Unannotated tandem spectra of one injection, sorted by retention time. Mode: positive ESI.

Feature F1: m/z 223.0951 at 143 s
{"mz_array": [105.0345,131.9046,165.0871,178.9491,183.0596,205.1194,207.1345,223.0941], "intensity_array": [0.846,0.718,0.603,1.000,0.487,0.820,0.641,0.474]}

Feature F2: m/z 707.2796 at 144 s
{"mz_array": [216.0634,243.0957,311.0249,337.1028,338.0983,359.2436,365.1345,366.1421,367.1307,385.7576,389.1971,391.0345,393.0576,393.2231,396.2087,433.9603,441.9683,461.1872,481.0593,497.8316,539.1166,544.0711,574.1122,585.9273,608.3143,625.3116,645.0953,647.3187], "intensity_array": [0.103,0.103,0.098,0.113,0.141,0.131,1.000,0.319,0.106,0.095,0.103,0.088,0.098,0.116,0.143,0.098,0.111,0.123,0.116,0.090,0.133,0.083,0.133,0.121,0.108,0.085,0.123,0.146]}

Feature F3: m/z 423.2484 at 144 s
{"mz_array": [125.0911,157.9908,162.9780,180.9880,183.0651,190.7913,199.0136,213.1078,219.0393,226.1569,231.2039,239.8831,247.0071,250.1160,255.0602,261.1149,278.1878,283.1966,314.9108,329.1934,337.1183,365.1352,366.3617,367.0469,367.1752,379.0058,407.1124,421.2142], "intensity_array": [0.328,0.448,0.405,1.000,0.362,0.052,0.586,0.569,0.103,0.371,0.414,0.414,0.345,0.371,0.483,0.483,0.328,0.276,0.112,0.457,0.405,0.121,0.164,0.293,0.388,0.276,0.500,0.362]}

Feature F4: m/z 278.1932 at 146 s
{"mz_array": [91.0548,99.0435,115.0753,149.0100,155.0687,178.0730,195.0462,201.0494,209.0274,218.1197,222.1158,233.0304,235.1045,235.1685,236.9522,242.9163,243.1673,249.2086,252.9822,254.0361,261.0638,278.1911], "intensity_array": [0.421,0.317,0.484,0.357,0.437,0.270,0.635,0.254,0.437,0.310,0.286,0.365,0.428,0.357,0.397,0.508,0.421,0.413,0.294,0.048,0.397,1.000]}

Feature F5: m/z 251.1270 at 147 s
{"mz_array": [74.9965,97.9879,160.9884,171.1415,198.1176,211.0239,217.1549,249.1082,249.1459], "intensity_array": [1.000,0.825,0.538,0.688,0.612,0.587,0.550,0.163,0.513]}

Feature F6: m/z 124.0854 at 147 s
{"mz_array": [106.9914,107.0881,124.0865], "intensity_array": [0.462,0.437,1.000]}

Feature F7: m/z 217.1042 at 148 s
{"mz_array": [105.0327,139.0747,154.9919,158.1508,160.9933,177.9800,181.0856,183.0993,184.0050,189.1120,194.9433,195.0450,197.0110,198.9577,207.0518,210.9804,215.0264,217.1032], "intensity_array": [1.000,0.397,0.207,0.245,0.217,0.364,0.266,0.402,0.299,0.299,0.228,0.446,0.266,0.239,0.364,0.326,0.201,0.500]}

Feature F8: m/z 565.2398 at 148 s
{"mz_array": [114.9090,140.0422,181.0830,242.9997,248.1037,249.1174,251.1206,251.1578,253.1338,261.0251,313.1004,317.1372,319.0765,337.1046,353.0727,354.0793,365.1375,366.1336,393.1169,405.0176,438.0905,470.3121,472.1244,507.9597,510.1978,530.6440,536.0105,536.5122], "intensity_array": [0.224,0.415,0.333,0.323,0.388,0.323,1.000,0.415,0.301,0.366,0.279,0.257,0.306,0.962,0.355,0.284,0.536,0.273,0.432,0.284,0.240,0.262,0.213,0.257,0.290,0.257,0.284,0.459]}

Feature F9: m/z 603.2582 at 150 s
{"mz_array": [120.1018,261.1088,263.0041,278.8649,289.1482,291.1194,331.0176,336.8732,337.1060,338.1115,344.8000,349.1582,363.1010,363.1730,365.1340,365.2025,366.1418,367.1349,371.0876,372.0723,390.0371,407.0286,409.0507,435.1251,449.0594,470.9247,492.4182,569.0040], "intensity_array": [0.096,0.370,0.233,0.137,0.283,0.215,0.256,0.173,0.648,0.192,0.123,0.096,0.128,0.151,1.000,0.210,0.269,0.237,0.137,0.233,0.205,0.142,0.265,0.128,0.196,0.192,0.151,0.110]}

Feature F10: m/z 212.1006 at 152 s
{"mz_array": [85.0658,98.9346,103.9334,105.0123,105.0338,106.0376,113.0965,133.0992,149.0596,150.0630,151.0632,157.1026,177.0849,193.1297,195.1210,197.1282], "intensity_array": [0.044,0.047,0.042,0.040,0.654,0.099,0.049,0.053,1.000,0.189,0.062,0.080,0.044,0.047,0.055,0.047]}

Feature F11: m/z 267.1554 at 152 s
{"mz_array": [76.0762,80.9459,87.0425,105.0673,116.8627,139.1075,149.0584,161.0639,207.0976,209.0704,209.1222,211.1248,213.1428,231.1323,232.1208,249.1206,267.1555], "intensity_array": [0.271,0.234,0.229,0.312,0.151,0.125,0.328,0.302,0.292,0.271,0.188,0.276,0.224,0.281,0.297,0.198,1.000]}

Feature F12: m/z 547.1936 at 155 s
{"mz_array": [233.0779,337.1057,338.1075], "intensity_array": [0.182,1.000,0.242]}

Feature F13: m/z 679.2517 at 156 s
{"mz_array": [337.1050,338.1093,365.1357,366.1384,367.1420], "intensity_array": [0.789,0.226,1.000,0.272,0.057]}

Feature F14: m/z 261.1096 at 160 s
{"mz_array": [100.0450,127.0742,136.0856,142.1437,143.9935,149.0972,161.1295,179.2047,183.1055,197.0193,202.9789,203.0299,207.0719,207.1410,207.1634,210.0200,220.1382,225.1030,227.0877,227.1737,227.2555,231.0923,237.1173,241.0608,243.1673,244.0918,257.0611,261.1117], "intensity_array": [0.127,0.135,0.107,0.012,0.095,0.117,0.117,0.111,0.099,0.095,0.127,0.190,0.101,0.117,0.085,0.113,0.061,0.061,0.111,0.089,0.044,0.083,0.060,0.127,0.109,0.077,0.115,1.000]}

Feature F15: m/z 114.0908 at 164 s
{"mz_array": [96.0453,108.0652,114.0898], "intensity_array": [0.507,0.389,1.000]}

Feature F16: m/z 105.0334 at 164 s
{"mz_array": [84.0513,105.0338], "intensity_array": [0.029,1.000]}

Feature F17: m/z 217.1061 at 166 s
{"mz_array": [87.0611,95.0875,101.0616,103.0416,105.0325,106.0312,123.1137,139.0865,141.0887,151.1383,153.1242,165.0874,181.1232,182.0902,183.0956,184.1022,195.0466,196.1192,197.9804,199.1400,201.0916,215.0304], "intensity_array": [0.422,0.422,0.164,0.526,0.448,0.414,0.638,0.146,0.371,0.250,0.448,0.491,0.422,0.155,0.431,0.509,1.000,0.146,0.431,0.414,0.517,0.560]}

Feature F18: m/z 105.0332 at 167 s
{"mz_array": [77.0364,90.3127,92.5633,105.0337], "intensity_array": [0.189,0.177,0.198,1.000]}

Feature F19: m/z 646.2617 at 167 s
{"mz_array": [105.0286,147.9563,149.0603,149.0876,150.0607,219.0748,262.9557,293.0287,294.3641,304.9275,307.1496,315.1189,315.1722,316.1303,332.0941,332.1489,333.1501,333.2093,335.1861,337.1055,337.1469,366.1376,368.9998,381.1454,415.9398,428.9564,503.9448,531.0565], "intensity_array": [0.123,0.147,1.000,0.185,0.377,0.159,0.156,0.149,0.108,0.113,0.142,0.418,0.125,0.120,0.103,0.190,0.115,0.127,0.147,0.678,0.103,0.103,0.127,0.151,0.139,0.118,0.115,0.108]}

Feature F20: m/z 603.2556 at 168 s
{"mz_array": [149.0609,178.9999,233.0780,250.0503,265.1490,267.0524,267.1823,281.1400,289.1295,291.1241,330.1971,337.1073,338.1055,364.9823,365.1354,365.7118,366.1407,367.1396,391.9946,404.9978,411.0438,421.9656,435.0671,509.0448,555.4064,556.2078,563.1536,582.9005], "intensity_array": [0.235,0.220,0.261,0.216,0.159,0.186,0.189,0.159,0.224,0.242,0.216,0.481,0.144,0.144,1.000,0.205,0.151,0.212,0.178,0.182,0.197,0.155,0.178,0.170,0.265,0.170,0.151,0.265]}

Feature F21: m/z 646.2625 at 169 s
{"mz_array": [108.8873,149.0598,150.0577,150.0820,164.8169,215.1268,273.0303,291.0213,298.0488,314.9360,315.1219,316.1261,332.1534,333.1712,337.1054,365.1394,370.9882,391.9673,400.0965,412.9414,434.1556,447.0064,447.1871,448.9207,488.9838,524.1941,549.0165,584.2789], "intensity_array": [0.114,1.000,0.156,0.114,0.133,0.160,0.089,0.096,0.096,0.103,0.627,0.135,0.098,0.169,0.755,0.197,0.076,0.085,0.133,0.092,0.101,0.076,0.112,0.076,0.121,0.076,0.128,0.080]}

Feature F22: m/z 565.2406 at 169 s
{"mz_array": [105.0307,167.0163,199.1317,208.2236,214.1308,221.1186,227.0670,251.1247,251.1573,252.1261,255.0066,261.1089,269.1389,297.1675,329.1037,337.1028,338.1662,354.0823,356.0338,365.1471,369.0114,386.9577,414.1622,421.1944,445.1842,449.0049,461.1495,505.3115], "intensity_array": [0.236,0.246,0.210,0.282,0.333,0.190,0.226,1.000,0.277,0.190,0.210,0.318,0.236,0.215,0.261,0.441,0.185,0.246,0.277,0.472,0.246,0.241,0.328,0.190,0.261,0.292,0.210,0.195]}

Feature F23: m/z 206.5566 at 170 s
{"mz_array": [105.0322,106.0348,109.1010,151.0748,165.1104,186.0656,188.1212,189.1258,195.0432,195.0740], "intensity_array": [1.000,0.414,0.407,0.234,0.400,0.110,0.124,0.193,0.462,0.083]}

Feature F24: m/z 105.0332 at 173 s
{"mz_array": [77.0398,105.0351], "intensity_array": [0.047,1.000]}

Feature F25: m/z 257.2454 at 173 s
{"mz_array": [105.0332,105.0468,111.0781,124.1192,141.0862,150.1330,153.1241,157.1225,163.0725,164.0748,167.1420,174.0060,193.1434,197.1225,199.0614,207.1347,213.0498,220.2088,228.0622,232.9938,234.0266,235.0799,238.2243,239.1201,239.1509,239.2339,257.2449], "intensity_array": [0.582,0.349,0.349,0.244,0.343,0.297,0.372,0.395,1.000,0.267,0.349,0.221,0.279,0.343,0.390,0.355,0.052,0.099,0.488,0.349,0.302,0.267,0.378,0.256,0.541,0.273,0.384]}

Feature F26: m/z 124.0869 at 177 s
{"mz_array": [104.9654,124.0846], "intensity_array": [1.000,0.822]}

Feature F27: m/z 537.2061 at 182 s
{"mz_array": [117.0906,181.0963,211.0959,223.0990,225.1067,233.0727,277.0883,283.0228,325.2740,335.0913,336.8767,337.1030,337.1504,338.1096,343.0414,363.0781,365.1397,379.0795,379.1259,423.1994,433.0541,437.1092,446.0985,465.0546,465.0846,477.2522,499.1234], "intensity_array": [0.136,0.142,0.142,0.153,0.116,0.128,0.153,0.162,0.151,0.119,0.139,1.000,0.134,0.321,0.111,0.108,0.116,0.148,0.139,0.091,0.088,0.128,0.142,0.071,0.048,0.122,0.074]}

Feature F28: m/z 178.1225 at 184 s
{"mz_array": [79.8923,91.0567,97.0280,118.0865,121.0601,136.9404,140.9659,143.1028,159.0070,159.9684,160.0715,160.9656,161.0514,161.0867,178.1215], "intensity_array": [0.022,0.169,0.234,0.183,0.227,0.115,0.115,0.183,0.187,0.216,0.173,0.162,0.266,0.216,1.000]}

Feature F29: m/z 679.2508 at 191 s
{"mz_array": [163.0683,337.1065,338.1069,339.1044,365.1362,366.1395,367.1394], "intensity_array": [0.043,0.633,0.079,0.059,1.000,0.266,0.056]}

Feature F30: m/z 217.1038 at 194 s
{"mz_array": [105.0334,106.0346,113.0564,136.9103,158.0560,161.0061,176.1367,176.8048,179.0001,183.1031,187.1546,195.0519,195.7883,197.0140,199.0673,199.0954,204.0682,215.0190,217.1023], "intensity_array": [0.757,0.716,0.243,0.081,0.662,0.743,0.203,0.527,0.771,0.378,0.689,1.000,0.324,0.487,0.487,0.676,0.716,0.852,0.581]}

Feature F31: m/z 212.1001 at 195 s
{"mz_array": [105.0336,106.0334,109.0740,116.8735,123.0167,123.0482,127.9015,138.0265,142.0632,148.8789,149.0599,150.0600,151.0603,162.0064,167.0111,175.1118,195.1183,201.1198], "intensity_array": [0.459,0.054,0.065,0.063,0.067,0.057,0.092,0.078,0.073,0.044,1.000,0.061,0.073,0.065,0.044,0.072,0.049,0.055]}

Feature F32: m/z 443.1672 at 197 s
{"mz_array": [102.0892,105.0325,109.0967,123.9421,132.1001,149.0583,160.9881,214.8349,233.0769,233.1091,234.0809,235.0067,235.1377,251.7534,261.0634,267.1560,277.0649,303.0209,329.0526,337.1140,342.9859,357.9373,371.1483,399.2890,407.0607,425.2626,425.3200,440.4191], "intensity_array": [0.103,0.103,0.140,0.075,0.161,0.086,0.107,0.082,1.000,0.140,0.393,0.129,0.072,0.122,0.135,0.199,0.070,0.150,0.140,0.126,0.089,0.105,0.075,0.133,0.126,0.105,0.091,0.126]}

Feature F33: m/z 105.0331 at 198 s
{"mz_array": [104.0691,105.0326,105.0672,105.0957], "intensity_array": [0.128,1.000,0.261,0.069]}

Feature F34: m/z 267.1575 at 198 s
{"mz_array": [93.0668,99.0433,123.0739,125.1400,129.0934,153.1290,159.1421,185.1364,190.1301,195.1153,207.0974,208.0970,209.1133,216.0341,222.1007,231.1313,231.1616,244.9712,249.1549,249.1862,250.2606,265.0094,267.1550], "intensity_array": [0.426,0.309,0.216,0.043,0.278,0.376,0.321,0.333,0.358,0.401,0.265,0.340,0.321,0.259,0.068,0.346,0.414,0.241,0.568,0.321,0.148,0.271,1.000]}

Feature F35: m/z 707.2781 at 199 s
{"mz_array": [206.1259,266.9773,271.1640,280.8531,306.9053,310.8916,319.0514,337.1033,365.0919,365.1346,365.7759,366.1336,366.9287,378.1509,393.0495,393.0811,397.1667,407.0601,409.0500,416.9169,441.1244,464.1758,497.0822,542.7966,546.2709,548.1821,575.1270,587.1259], "intensity_array": [0.073,0.081,0.075,0.065,0.075,0.069,0.104,0.163,0.070,1.000,0.064,0.593,0.075,0.089,0.141,0.065,0.086,0.085,0.085,0.089,0.067,0.080,0.072,0.080,0.067,0.072,0.078,0.070]}

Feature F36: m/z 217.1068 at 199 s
{"mz_array": [95.0487,101.0575,105.0331,132.9569,135.0763,160.9912,161.9935,178.9970,181.0935,181.1283,182.2027,183.0973,186.0409,191.0110,198.0333,199.1005,204.0478,217.1088], "intensity_array": [0.509,0.519,0.583,0.565,0.407,0.898,0.472,0.380,0.602,0.500,0.546,0.333,0.676,0.426,0.685,0.315,0.204,1.000]}

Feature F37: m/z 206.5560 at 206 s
{"mz_array": [100.0410,105.0340,106.0353,138.0311,141.0956,145.0976,147.0460,147.0918,161.0966,166.1156,189.1256,191.1540,192.2191,195.0515,204.0621], "intensity_array": [0.433,0.795,0.394,0.409,0.512,0.512,0.575,0.402,0.543,0.354,0.205,0.346,0.047,1.000,0.583]}

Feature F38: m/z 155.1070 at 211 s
{"mz_array": [85.0255,91.0529,93.0708,95.0837,96.0378,123.0432,137.0970,139.0748,146.1316,155.1042], "intensity_array": [0.472,0.352,0.480,0.368,0.208,0.568,0.520,0.304,0.264,1.000]}

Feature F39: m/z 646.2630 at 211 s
{"mz_array": [121.8707,149.0597,150.0648,178.9282,191.0635,205.1257,236.1389,249.8240,274.1481,307.1914,314.3012,315.1253,315.6700,317.1303,330.1755,332.1508,333.1590,337.1048,337.2054,343.1631,353.0804,380.9630,391.1057,510.8898,514.0714,607.2957,621.9665,644.1270], "intensity_array": [0.107,0.527,0.144,0.101,0.115,0.146,0.121,0.119,0.107,0.107,0.111,0.200,0.109,0.099,0.117,0.128,0.111,1.000,0.099,0.109,0.097,0.107,0.099,0.103,0.128,0.099,0.097,0.132]}

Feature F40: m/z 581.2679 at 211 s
{"mz_array": [148.9396,207.0205,219.2043,224.0903,234.1150,263.1299,265.1375,265.7838,266.1453,267.1552,267.1889,268.1591,306.9998,337.1101,338.1100,359.0896,365.1393,366.1529,395.0586,399.1069,417.4859,459.1495,476.9529,520.2963,525.1546,541.9086,545.3429,564.0645], "intensity_array": [0.426,0.509,0.574,0.407,0.491,0.519,0.565,0.361,0.500,1.000,0.463,1.000,0.546,0.879,0.491,0.370,0.435,0.417,0.380,0.324,0.398,0.361,0.463,0.435,0.444,0.315,0.343,0.324]}

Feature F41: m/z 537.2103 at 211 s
{"mz_array": [207.1035,209.0935,223.0856,239.0836,250.9627,259.7550,267.0232,307.0103,327.0837,337.1034,337.1340,337.1404,338.1092,338.9781,344.0586,358.9465,363.0140,365.1190,365.1684,377.1741,384.1473,391.0782,400.0725,423.0689,423.1466,503.2579,503.3025,535.3162], "intensity_array": [0.248,0.179,0.150,0.192,0.141,0.278,0.192,0.197,0.248,1.000,0.107,0.295,0.487,0.201,0.286,0.188,0.111,0.261,0.205,0.115,0.205,0.128,0.090,0.218,0.124,0.115,0.192,0.175]}

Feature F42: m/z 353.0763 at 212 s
{"mz_array": [89.0571,105.0327,118.1082,133.0786,191.1405,211.1105,257.0103,275.1002,276.2025,279.1239,289.0442,293.1751,295.1491,296.0617,311.1902,313.0550,313.2097,331.1335,333.2130,334.2988,337.1032,337.1836,351.1248,351.1819,351.2106,351.2489,353.0782], "intensity_array": [0.615,0.594,0.615,0.552,0.781,0.208,0.542,0.479,0.635,0.469,0.406,0.292,0.562,0.646,0.500,0.604,0.458,0.594,0.562,0.479,0.469,0.542,0.542,0.458,1.000,0.438,0.562]}

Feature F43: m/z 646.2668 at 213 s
{"mz_array": [123.0785,149.0608,149.0865,185.1286,189.1149,194.0675,209.0763,233.0699,253.0960,301.1868,305.1359,315.1240,316.1241,332.1545,333.1368,334.1789,337.1070,337.1590,338.1040,365.1345,397.0367,433.2324,437.2093,491.1223,512.2343,585.2690,607.2884,609.3108], "intensity_array": [0.141,0.864,0.161,0.124,0.111,0.136,0.153,0.119,0.116,0.121,0.149,0.294,0.129,0.166,0.119,0.156,1.000,0.129,0.131,0.149,0.114,0.129,0.109,0.114,0.131,0.134,0.109,0.126]}

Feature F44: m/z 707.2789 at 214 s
{"mz_array": [110.0707,196.9524,213.0151,219.1366,224.0277,233.0728,267.9627,281.2400,285.0532,329.9515,337.0988,341.1922,343.1704,358.7393,365.1361,365.2215,366.1371,367.1386,407.0446,409.0443,434.9385,483.1460,489.1242,498.1115,516.8604,519.8790,671.8435,699.0872], "intensity_array": [0.115,0.090,0.058,0.104,0.090,0.077,0.071,0.071,0.097,0.055,0.200,0.076,0.079,0.069,1.000,0.072,0.208,0.109,0.088,0.060,0.057,0.063,0.069,0.079,0.066,0.074,0.060,0.107]}

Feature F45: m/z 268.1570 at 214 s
{"mz_array": [105.0347,105.0714,123.0851,125.0223,136.0625,151.1089,160.9908,185.0095,191.1101,207.0948,208.1049,209.0935,209.1155,209.1653,211.0924,211.1277,215.7715,228.0173,228.8556,231.1377,233.2216,247.2230,249.1446,253.2129,268.1580], "intensity_array": [0.377,1.000,0.577,0.369,0.415,0.385,0.485,0.046,0.400,0.154,0.469,0.154,0.446,0.485,0.408,0.123,0.331,0.500,0.077,0.385,0.285,0.100,0.492,0.408,0.346]}

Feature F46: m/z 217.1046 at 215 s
{"mz_array": [95.0508,99.0396,105.0367,105.0436,145.0020,158.0635,160.9859,165.0901,171.1364,174.9778,175.1172,177.0639,179.0001,182.1280,183.1434,192.9946,193.0747,195.0503,215.0306,217.1052], "intensity_array": [0.354,0.409,0.299,0.441,0.425,0.520,0.575,0.449,0.402,0.370,0.457,0.307,0.307,0.536,0.520,0.402,0.260,1.000,0.402,0.394]}

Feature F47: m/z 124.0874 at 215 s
{"mz_array": [82.0262,83.0194,97.1025,100.0312,124.0886], "intensity_array": [0.251,0.241,0.287,0.349,1.000]}

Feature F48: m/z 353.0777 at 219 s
{"mz_array": [115.1115,121.0665,123.0188,140.0633,144.0984,164.9825,179.0051,183.1027,215.0215,243.2042,245.0397,245.0988,267.0586,281.1731,282.0938,283.0260,293.1815,303.0625,307.1284,313.0826,329.2078,334.3020,335.1785,337.2597,351.1321,351.2103,351.2894,353.0803], "intensity_array": [0.196,0.341,0.210,0.435,0.384,0.529,0.362,0.435,0.398,0.384,0.297,0.464,0.348,0.319,0.435,0.326,0.188,0.391,0.319,0.290,0.217,0.087,0.529,0.210,0.130,1.000,0.319,0.435]}

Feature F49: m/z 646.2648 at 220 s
{"mz_array": [105.0305,127.0396,149.0608,150.0640,151.0697,159.0795,241.1378,243.0492,285.1368,305.0591,307.1458,315.1213,323.0299,332.1466,332.9985,337.1033,338.1145,343.1406,351.2074,374.9595,405.1214,406.0502,445.2297,473.0359,501.0078,536.1252,537.3042,558.1826], "intensity_array": [0.130,0.119,0.857,0.230,0.105,0.103,0.119,0.139,0.130,0.096,0.139,0.273,0.096,0.199,0.092,1.000,0.101,0.119,0.096,0.143,0.098,0.112,0.139,0.094,0.125,0.123,0.101,0.139]}

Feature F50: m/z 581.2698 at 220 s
{"mz_array": [121.0972,140.0045,151.0062,182.0579,184.0373,202.0114,237.1141,265.1414,267.1120,267.1584,268.1187,269.1613,337.1047,337.1429,338.1182,340.1132,340.2342,353.1883,365.1391,371.0795,374.0723,392.9354,396.2325,420.1378,435.0998,440.9825,468.2190,521.9610], "intensity_array": [0.286,0.377,0.435,0.338,0.383,0.428,0.416,0.675,0.740,1.000,0.286,0.318,0.727,0.338,0.292,0.292,0.266,0.253,0.682,0.273,0.286,0.403,0.351,0.299,0.338,0.338,0.299,0.344]}

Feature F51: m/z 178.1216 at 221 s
{"mz_array": [102.9668,118.0864,119.0561,143.0741,158.9616,167.9911,178.1218], "intensity_array": [0.092,0.217,0.367,0.227,0.063,0.261,1.000]}

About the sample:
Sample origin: Homo sapiens
Acquired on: maXis
Preparation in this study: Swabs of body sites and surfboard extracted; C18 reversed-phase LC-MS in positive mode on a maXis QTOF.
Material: skin swab: Naval
Method: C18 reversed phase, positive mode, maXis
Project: Surferbiome Ireland
